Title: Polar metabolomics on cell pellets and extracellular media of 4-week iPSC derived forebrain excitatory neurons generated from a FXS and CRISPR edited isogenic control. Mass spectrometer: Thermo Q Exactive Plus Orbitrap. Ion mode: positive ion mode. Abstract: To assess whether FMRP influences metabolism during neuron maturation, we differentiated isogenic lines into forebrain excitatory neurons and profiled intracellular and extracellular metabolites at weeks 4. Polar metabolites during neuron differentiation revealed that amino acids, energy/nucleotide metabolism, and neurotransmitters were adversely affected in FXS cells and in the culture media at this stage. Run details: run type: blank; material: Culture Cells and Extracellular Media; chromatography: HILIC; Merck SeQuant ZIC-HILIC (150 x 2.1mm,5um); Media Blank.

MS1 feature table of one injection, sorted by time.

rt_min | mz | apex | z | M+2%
2.02 | 413.176 | 8.6e5 | - | -
2.02 | 281.102 | 8.3e5 | - | -
2.02 | 508.180 | 8.2e5 | - | -
2.02 | 91.055 | 6.3e5 | - | -
2.02 | 119.049 | 4.8e5 | - | -
2.02 | 147.065 | 4.6e5 | - | -
2.02 | 119.086 | 2.4e5 | - | -
2.02 | 123.081 | 2.3e5 | - | -
2.02 | 95.086 | 1.8e5 | - | -
2.02 | 279.232 | 1.4e5 | - | -
2.05 | 283.118 | 4.6e5 | - | -
2.05 | 485.358 | 3.6e5 | - | -
2.05 | 129.055 | 2.3e5 | - | -
2.07 | 401.159 | 2.9e5 | - | -
2.09 | 469.816 | 5.9e5 | - | -
2.09 | 137.046 | 4.1e5 | - | -
2.09 | 316.212 | 4.0e5 | - | -
2.09 | 168.113 | 2.6e5 | - | -
2.12 | 104.362 | 8.8e5 | - | -
2.12 | 939.780 | 7.3e5 | - | -
2.12 | 97.026 | 5.4e5 | - | -
2.12 | 470.479 | 5.4e5 | - | -
2.12 | 109.051 | 4.8e5 | - | -
2.12 | 149.000 | 3.9e5 | - | -
2.12 | 117.785 | 3.5e5 | - | -
2.14 | 104.586 | 2.9e5 | - | -
2.14 | 135.053 | 2.5e5 | - | -
2.16 | 206.094 | 8.2e5 | - | -
2.16 | 284.206 | 7.7e5 | - | -
2.16 | 71.049 | 6.9e5 | - | -
2.16 | 470.466 | 5.7e5 | - | -
2.16 | 470.227 | 4.4e5 | - | -
2.16 | 403.175 | 4.2e5 | - | -
2.16 | 136.067 | 3.6e5 | - | -
2.19 | 236.032 | 2.1e5 | - | -
2.21 | 223.154 | 5.4e5 | - | -
2.21 | 420.202 | 4.9e5 | - | -
2.21 | 195.005 | 4.3e5 | - | -
2.21 | 386.275 | 2.7e5 | - | -
2.23 | 456.129 | 5.5e5 | - | -
